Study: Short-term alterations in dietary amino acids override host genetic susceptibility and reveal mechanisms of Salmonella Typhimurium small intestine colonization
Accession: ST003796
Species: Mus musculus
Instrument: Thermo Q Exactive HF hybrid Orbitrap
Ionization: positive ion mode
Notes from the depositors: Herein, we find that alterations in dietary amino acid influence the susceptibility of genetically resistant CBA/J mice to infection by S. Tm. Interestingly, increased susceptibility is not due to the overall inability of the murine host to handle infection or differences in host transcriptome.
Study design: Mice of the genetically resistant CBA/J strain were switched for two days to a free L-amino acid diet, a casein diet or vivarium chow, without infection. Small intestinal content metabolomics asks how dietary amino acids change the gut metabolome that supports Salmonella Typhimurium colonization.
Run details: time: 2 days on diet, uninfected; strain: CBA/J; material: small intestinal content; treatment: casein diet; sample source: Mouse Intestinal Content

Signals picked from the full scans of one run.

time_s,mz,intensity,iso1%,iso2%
543,273.169,4.0e5,-,-
543,173.056,3.3e5,-,-
543,276.155,4.0e5,11,-
543,491.225,6.9e5,25,-
543,820.868,4.9e5,80,-
543,227.114,3.1e6,-,-
543,156.077,2.0e6,-,-
544,273.175,2.7e6,-,-
544,283.101,1.1e6,-,-
544,375.224,8.3e5,-,-
544,355.122,3.0e5,15,-
544,261.119,3.4e6,9,1
544,242.075,6.1e5,8,-
544,616.238,5.5e5,-,-
544,202.082,3.8e5,10,-
545,220.093,1.5e6,9,-
545,244.129,1.4e6,10,-
545,389.239,4.0e5,18,-
545,342.177,7.5e5,14,-
545,374.239,4.5e5,18,-
546,347.229,7.5e5,17,-
546,700.293,4.8e5,80,-
547,418.266,2.4e6,21,3
548,157.074,3.9e5,-,-
548,178.059,3.9e5,-,-
548,263.087,1.1e6,10,-
548,118.086,8.7e5,-,-
548,130.097,7.9e5,-,-
549,176.116,1.4e6,-,-
549,251.069,1.7e6,-,-
549,331.026,1.1e6,-,-
549,505.138,4.7e5,-,-
549,92.037,3.9e5,-,-
549,111.055,6.8e5,-,-
550,434.186,9.1e5,21,-
550,70.065,3.6e5,-,-
550,176.116,2.3e6,-,-
550,116.070,1.2e6,6,-
550,839.362,6.2e5,38,12
550,417.160,3.1e5,16,-
